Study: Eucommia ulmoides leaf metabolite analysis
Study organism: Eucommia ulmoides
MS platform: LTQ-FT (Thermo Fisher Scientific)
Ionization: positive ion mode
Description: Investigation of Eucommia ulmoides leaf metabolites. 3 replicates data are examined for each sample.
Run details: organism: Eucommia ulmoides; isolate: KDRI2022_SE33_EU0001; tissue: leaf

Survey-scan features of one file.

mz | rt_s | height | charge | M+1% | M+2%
609.285 | 303 | 1.0e6 | 1 | 5 | -
810.426 | 303 | 4.3e5 | 2 | 82 | -
280.993 | 307 | 1.7e5 | - | - | -
265.016 | 311 | 1.7e5 | 1 | 30 | 36
374.809 | 334 | 2.1e5 | - | - | -
464.736 | 340 | 8.9e4 | - | - | -
594.703 | 342 | 8.6e4 | - | - | -
626.693 | 348 | 3.9e5 | 1 | 6 | 56
374.809 | 348 | 3.8e5 | - | - | -
542.732 | 348 | 3.4e5 | 1 | 7 | 66
710.655 | 348 | 3.4e5 | - | - | -
458.770 | 348 | 3.2e5 | - | - | -
712.653 | 348 | 2.4e5 | 1 | 6 | 18
794.617 | 348 | 2.2e5 | - | - | -
460.769 | 348 | 1.6e5 | - | - | -
878.579 | 348 | 1.4e5 | 1 | 14 | 58
796.615 | 348 | 1.3e5 | 1 | 9 | 31
292.845 | 348 | 1.3e5 | - | - | -
206.886 | 348 | 1.2e5 | - | - | -
964.538 | 348 | 1.1e5 | - | - | -
290.841 | 348 | 1.0e5 | - | - | -
1048.500 | 348 | 8.2e4 | - | - | -
962.540 | 348 | 8.1e4 | 1 | 30 | -
374.799 | 348 | 7.6e4 | - | - | -
290.847 | 349 | 3.1e5 | - | - | -
302.988 | 352 | 8.7e4 | - | - | -
543.133 | 360 | 1.2e5 | 1 | 17 | -
455.116 | 362 | 1.5e5 | 1 | 18 | 6
652.230 | 362 | 1.3e5 | 1 | 22 | -
492.193 | 364 | 1.5e5 | 1 | 18 | -
564.214 | 364 | 1.5e5 | 1 | 22 | -
490.177 | 364 | 8.2e4 | 1 | 22 | 26
383.095 | 366 | 7.5e4 | 1 | 12 | -
353.085 | 372 | 3.1e5 | - | - | -
462.182 | 372 | 2.7e5 | 1 | 18 | -
337.111 | 372 | 2.1e5 | 1 | 16 | -
667.206 | 372 | 7.5e4 | - | - | -
332.155 | 374 | 1.5e5 | - | - | -
204.087 | 374 | 8.7e4 | - | - | -
723.196 | 377 | 1.1e5 | 1 | 32 | -
